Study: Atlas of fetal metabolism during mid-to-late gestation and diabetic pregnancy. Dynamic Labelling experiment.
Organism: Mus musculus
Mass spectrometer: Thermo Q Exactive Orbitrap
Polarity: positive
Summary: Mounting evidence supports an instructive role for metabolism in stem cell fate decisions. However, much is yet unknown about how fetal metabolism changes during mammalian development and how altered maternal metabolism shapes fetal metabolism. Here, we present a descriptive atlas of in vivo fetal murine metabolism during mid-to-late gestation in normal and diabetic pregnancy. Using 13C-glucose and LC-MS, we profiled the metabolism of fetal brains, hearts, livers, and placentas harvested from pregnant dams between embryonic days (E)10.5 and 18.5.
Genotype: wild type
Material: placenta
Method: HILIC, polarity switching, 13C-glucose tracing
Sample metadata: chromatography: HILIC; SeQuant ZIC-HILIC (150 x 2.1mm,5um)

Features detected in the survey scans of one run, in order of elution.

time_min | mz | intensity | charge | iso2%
15.49 | 548.864 | 9.9e3 | - | -
15.49 | 950.737 | 9.2e3 | - | -
15.49 | 375.188 | 8.9e3 | - | -
15.49 | 678.780 | 8.4e3 | - | -
15.49 | 886.763 | 8.1e3 | - | -
15.49 | 572.820 | 7.5e3 | - | -
15.49 | 784.743 | 7.4e3 | - | -
15.49 | 968.774 | 7.2e3 | - | -
15.49 | 216.066 | 7.2e3 | - | -
15.49 | 908.746 | 6.5e3 | - | -
15.49 | 749.800 | 5.9e3 | - | -
15.49 | 203.183 | 5.3e3 | - | -
15.49 | 500.329 | 5.0e3 | - | -
15.49 | 126.055 | 4.8e3 | - | -
15.49 | 899.727 | 4.6e3 | - | -
15.49 | 129.127 | 4.1e3 | - | -
15.49 | 130.123 | 3.3e3 | - | -
15.54 | 592.801 | 9.5e4 | 1 | 26
15.54 | 112.980 | 7.8e4 | - | -
15.54 | 530.827 | 7.7e4 | - | -
15.54 | 252.928 | 7.2e4 | - | -
15.54 | 296.917 | 6.0e4 | - | -
15.54 | 592.827 | 5.8e4 | 1 | -
15.54 | 314.902 | 4.9e4 | - | -
15.54 | 570.846 | 4.4e4 | - | -
15.54 | 499.827 | 4.3e4 | - | -
15.54 | 698.764 | 4.0e4 | - | -
15.54 | 358.892 | 3.5e4 | - | -
15.54 | 667.792 | 3.2e4 | - | -
15.54 | 316.187 | 2.8e4 | - | -
15.54 | 742.755 | 2.6e4 | - | -
15.54 | 180.964 | 2.5e4 | - | -
15.54 | 709.782 | 2.3e4 | - | -
15.54 | 464.882 | 2.3e4 | - | -
15.54 | 420.866 | 2.3e4 | - | -
15.54 | 550.836 | 2.0e4 | - | -
15.54 | 928.756 | 2.0e4 | - | -
15.54 | 354.894 | 1.7e4 | - | -
15.54 | 296.051 | 1.7e4 | - | -
15.54 | 632.846 | 1.7e4 | - | -
